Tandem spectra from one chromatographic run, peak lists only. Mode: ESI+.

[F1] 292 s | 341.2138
139.109,70
161.132,68
183.119,71
196.901,64
197.133,71
199.136,68
219.111,73
221.034,68
229.050,75
230.097,74
248.095,64
258.152,71
263.121,65
266.069,77
267.135,65
275.925,75
277.945,67
287.183,68
294.885,65
300.160,77
301.106,67
304.226,73
312.875,80
322.210,74
323.199,121
337.182,65
339.192,414
341.209,999

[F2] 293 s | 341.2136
104.008,57
132.858,80
136.081,65
146.106,67
149.092,56
165.131,62
187.121,67
195.042,84
206.889,61
225.160,65
229.088,84
233.117,61
240.233,57
243.912,69
261.119,62
263.062,62
283.035,60
291.238,79
294.949,66
298.872,60
300.126,60
302.067,59
325.209,60
339.108,60
339.137,65
339.162,94
339.195,198
341.209,999

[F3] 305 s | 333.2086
109.103,60
131.011,69
140.925,55
143.092,55
152.080,63
165.053,61
165.095,56
166.097,58
181.051,55
187.111,68
188.085,91
189.071,59
191.077,65
199.097,58
205.119,114
206.080,63
206.120,74
217.079,104
245.113,71
245.158,59
246.160,999
247.164,128
275.215,60
313.175,120
325.844,61
327.204,69
331.181,111
333.207,165

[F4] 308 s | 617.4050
117.000,119
183.143,92
187.073,102
188.073,85
189.117,94
191.063,94
193.082,90
203.147,90
230.082,89
231.131,87
243.087,102
246.158,266
257.111,133
279.112,85
309.202,559
311.208,97
313.175,198
315.193,87
316.199,94
329.166,305
331.186,796
332.184,150
332.222,114
333.204,999
344.185,109
356.982,90
415.227,89
480.306,87

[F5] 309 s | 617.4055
67.940,108
99.082,93
103.985,100
149.090,157
150.115,95
167.104,104
187.054,93
199.114,102
205.122,154
206.124,108
207.096,199
217.084,118
235.131,142
246.155,497
247.068,99
271.152,99
297.141,125
307.160,91
309.203,445
310.202,171
313.176,157
315.200,116
331.186,584
332.192,459
333.205,999
334.209,250
412.457,102
430.194,99

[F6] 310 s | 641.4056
159.083,43
205.158,49
207.144,116
221.173,46
227.151,48
229.126,54
246.216,245
267.191,55
268.207,69
285.215,43
287.226,58
288.226,50
309.211,73
313.249,44
315.270,82
316.277,64
331.261,150
332.263,84
333.276,999
334.282,177
335.281,52
337.255,97
339.239,65
349.251,59
355.120,41
355.264,392
356.271,74
639.528,44

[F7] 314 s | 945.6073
211.111,298
212.114,142
223.112,224
229.127,233
243.143,241
269.169,208
279.195,174
291.192,464
307.227,145
309.204,279
325.244,150
331.232,661
332.234,282
347.228,172
349.248,999
350.252,214
367.264,198
383.255,194
423.295,188
433.317,181
491.372,147
503.380,254
571.462,131
635.521,259
637.525,184
641.522,170
642.510,134
663.528,185

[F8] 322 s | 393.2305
118.041,86
131.000,88
145.109,85
164.074,86
181.086,90
189.092,94
211.061,153
213.154,94
222.127,112
223.133,99
225.097,85
229.076,103
235.132,999
253.146,88
269.106,109
289.175,158
291.198,86
309.207,94
315.191,195
317.196,86
319.871,109
329.215,160
347.183,539
349.171,145
350.172,175
359.220,263
367.179,167
390.311,97

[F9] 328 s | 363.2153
107.055,76
112.048,55
152.817,60
158.973,62
171.979,61
191.068,58
191.104,77
193.124,61
227.163,61
233.078,63
239.073,59
241.123,57
249.131,55
258.088,57
269.107,60
283.200,57
297.199,78
304.726,60
307.155,122
315.229,56
326.689,62
333.207,80
341.072,60
341.149,81
349.166,97
361.143,67
361.236,999
363.216,580

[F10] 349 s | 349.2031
105.070,77
119.082,79
131.084,56
154.997,74
155.940,122
169.017,106
175.146,56
177.120,60
187.026,66
199.066,77
214.913,74
215.050,68
216.943,61
223.140,58
225.074,56
235.063,61
279.151,71
282.908,60
289.945,72
291.194,69
295.073,69
299.899,66
301.213,72
311.139,64
318.168,66
333.153,68
347.229,60
349.199,999

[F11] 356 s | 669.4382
119.091,95
151.036,213
152.109,93
181.108,95
206.126,130
213.093,89
228.139,89
235.121,93
235.818,123
247.129,402
248.141,104
257.112,91
317.213,195
335.220,529
335.375,98
336.221,172
338.226,95
339.194,107
355.159,123
357.203,999
358.204,227
358.296,89
359.207,234
367.201,97
469.200,88
478.311,89
521.277,86
627.033,107

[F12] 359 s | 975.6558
195.069,163
211.061,268
223.062,155
227.061,175
229.077,294
237.082,234
241.075,222
251.098,521
269.109,417
287.115,165
333.173,999
334.175,224
335.186,199
349.166,179
351.183,584
352.190,254
357.201,203
369.195,262
383.180,282
423.202,244
435.208,171
451.284,161
505.281,586
545.320,695
627.393,310
645.404,463
646.416,159
669.427,266

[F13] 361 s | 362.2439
100.998,306
105.071,292
109.101,285
127.075,292
129.069,258
137.132,258
150.061,333
156.092,265
159.111,258
166.077,299
182.111,591
186.099,285
193.085,299
194.088,313
197.074,394
199.125,258
202.161,265
217.154,265
220.112,285
234.152,496
263.164,299
275.185,530
282.076,285
319.191,340
325.205,313
339.160,279
344.248,279
360.239,999

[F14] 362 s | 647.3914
98.975,34
142.042,34
195.096,77
206.095,38
207.099,567
208.104,71
209.108,45
212.109,35
217.072,33
223.066,49
229.077,51
241.073,32
247.131,97
259.090,51
293.109,36
317.143,33
317.209,86
318.210,110
333.176,51
335.154,192
335.219,999
336.223,326
347.149,32
349.193,37
351.194,77
353.160,215
354.165,51
519.277,53

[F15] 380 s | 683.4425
99.968,745
199.985,650
200.106,777
220.933,856
226.956,745
237.019,904
344.222,682
347.179,904
361.203,714
368.235,682
374.198,666
381.219,872
397.184,682
399.182,650
415.284,698
439.994,729
471.181,698
479.173,729
516.321,666
519.006,666
521.276,650
546.090,825
554.317,714
572.267,729
612.021,650
669.077,698
670.390,666
681.297,999

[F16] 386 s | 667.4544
209.081,118
223.059,75
227.096,107
239.097,999
240.099,97
251.094,113
253.113,160
257.106,779
258.112,113
266.131,83
270.110,75
271.120,132
275.118,320
335.187,431
336.195,194
351.176,95
353.198,822
354.202,199
355.210,105
357.174,183
359.214,93
371.211,484
372.210,188
375.186,132
389.221,92
410.224,100
427.233,81
439.237,219

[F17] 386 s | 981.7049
177.045,94
239.096,878
240.099,161
243.086,168
245.111,175
251.091,117
253.111,91
257.105,478
258.109,156
275.113,310
287.118,128
335.188,999
336.193,208
341.204,175
351.187,117
353.199,908
354.204,368
359.216,429
371.209,387
439.236,227
523.331,121
535.329,356
553.337,220
667.443,838
668.442,361
669.438,130
671.425,117
673.465,298

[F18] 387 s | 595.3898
76.957,354
121.100,361
155.077,458
159.085,333
183.990,326
199.095,340
232.191,326
233.226,284
234.227,291
235.131,368
249.134,347
278.178,298
279.194,569
279.229,999
295.236,284
299.051,312
337.238,368
341.207,479
349.176,312
385.173,361
391.346,284
413.266,298
451.055,312
467.248,319
479.377,562
524.461,409
542.259,298
593.491,319

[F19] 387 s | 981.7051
225.073,104
239.095,999
240.098,224
245.109,120
251.096,89
255.095,107
257.106,976
258.106,200
269.112,155
273.109,107
275.117,249
335.188,683
336.192,135
353.197,788
354.203,227
359.214,390
369.192,98
371.211,429
372.222,133
439.238,302
535.331,249
536.327,112
631.422,110
649.435,166
667.443,755
668.444,322
669.453,193
673.458,142

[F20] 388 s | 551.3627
115.077,64
145.102,51
154.912,69
171.053,50
181.158,71
184.109,56
213.087,80
235.096,58
235.131,107
236.137,58
243.123,79
276.183,50
285.119,49
311.160,50
335.259,55
336.065,76
337.239,55
353.153,49
353.197,50
369.163,49
378.080,49
466.229,71
466.259,61
467.244,50
519.305,54
548.357,61
548.500,62
551.355,999

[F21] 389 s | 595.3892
127.037,566
133.100,517
171.061,662
173.027,602
183.135,590
193.126,517
235.136,999
239.096,529
273.132,517
275.109,542
279.140,650
279.231,939
280.233,602
295.120,517
297.237,854
303.161,554
321.257,578
323.179,590
336.138,710
337.234,927
339.254,626
404.744,662
463.376,578
480.367,566
509.276,554
547.302,554
592.241,638
592.459,517

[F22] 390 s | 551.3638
155.071,505
156.077,505
158.972,516
207.095,618
215.105,651
234.901,584
235.131,797
237.130,460
238.177,505
239.104,606
257.104,471
258.104,561
267.132,505
273.072,550
302.095,618
303.148,471
304.157,606
329.186,573
337.223,999
354.205,471
383.211,539
395.179,550
425.215,943
441.339,494
467.184,494
467.261,550
493.176,483
549.397,460

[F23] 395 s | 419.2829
100.076,469
131.082,396
140.179,541
149.029,427
152.116,510
163.008,500
179.066,458
191.038,469
193.085,489
219.093,427
232.097,469
232.847,552
234.045,469
237.133,437
245.054,531
317.136,427
337.232,781
339.244,843
353.193,416
360.220,479
372.952,448
373.274,469
376.187,437
381.176,604
385.345,999
390.300,448
403.340,469
417.188,406

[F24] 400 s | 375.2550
56.041,753
124.921,657
168.094,602
175.073,589
177.167,561
181.078,671
194.112,684
201.949,657
211.058,684
211.102,547
213.989,547
223.125,698
231.052,753
232.789,821
234.185,561
243.207,657
248.215,561
263.117,547
270.117,547
271.138,698
275.113,698
281.184,547
335.158,575
335.188,602
337.183,589
338.271,657
351.177,725
373.222,999

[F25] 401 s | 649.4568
48.035,76
207.100,344
208.101,104
238.106,93
249.116,85
251.092,76
267.168,68
278.172,85
287.160,67
311.258,318
312.258,92
313.261,82
319.231,74
322.161,76
333.197,118
334.207,67
335.186,92
337.234,999
338.243,211
353.208,95
355.199,68
358.195,68
483.068,71
507.300,98
508.299,82
528.971,74
535.188,99
649.448,493

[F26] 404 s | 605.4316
149.092,72
158.975,71
183.100,67
226.948,67
240.156,84
259.161,86
270.978,74
275.132,96
275.274,67
294.942,79
311.251,76
322.282,104
350.201,81
365.181,76
369.245,86
432.320,74
438.230,82
438.972,74
446.190,74
459.315,87
481.944,87
487.149,77
490.877,79
497.345,69
504.714,79
540.181,94
559.978,91
605.426,999

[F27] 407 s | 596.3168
135.114,86
136.071,75
200.145,104
211.055,104
216.140,77
217.151,82
235.127,79
239.118,88
250.837,88
263.111,99
263.198,86
267.119,100
294.942,79
311.258,84
327.276,81
351.205,192
352.204,122
355.093,86
357.167,77
361.918,82
379.209,113
383.204,88
412.882,91
528.884,97
562.440,82
566.114,77
594.331,99
596.310,999

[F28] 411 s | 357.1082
107.084,146
133.001,135
135.043,259
144.977,143
159.042,146
173.048,176
187.157,154
190.978,132
191.069,201
193.055,135
222.178,187
229.965,173
255.932,146
262.208,135
267.139,165
269.049,140
272.741,138
275.106,146
277.178,512
288.924,223
311.273,138
313.290,171
318.069,151
325.004,182
341.214,190
342.213,154
355.280,336
357.105,999

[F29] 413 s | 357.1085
134.041,69
135.050,117
187.077,62
196.067,53
218.935,54
219.121,55
220.930,52
224.173,94
224.206,56
226.090,60
229.080,100
230.087,51
231.137,53
261.966,63
263.004,57
272.175,69
277.177,511
288.921,120
295.196,68
303.144,52
317.087,53
322.190,60
333.146,54
341.207,60
351.245,52
354.246,65
355.280,415
357.105,999

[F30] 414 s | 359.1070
123.124,129
131.959,115
135.041,186
151.037,210
189.093,115
189.167,124
191.072,129
195.137,124
205.161,131
207.176,120
220.936,143
221.902,134
234.905,124
236.846,108
245.136,124
248.206,127
257.106,122
261.168,213
276.078,108
276.144,110
277.179,547
278.187,129
279.204,163
301.214,108
341.202,120
343.223,186
349.166,122
357.104,999

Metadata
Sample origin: Cyanobacteria
Mass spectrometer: maXis
Preparation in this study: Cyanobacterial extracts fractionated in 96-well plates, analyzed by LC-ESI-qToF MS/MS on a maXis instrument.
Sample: method: LC-ESI-qToF MS/MS, maXis
Project: Cyanobacteria
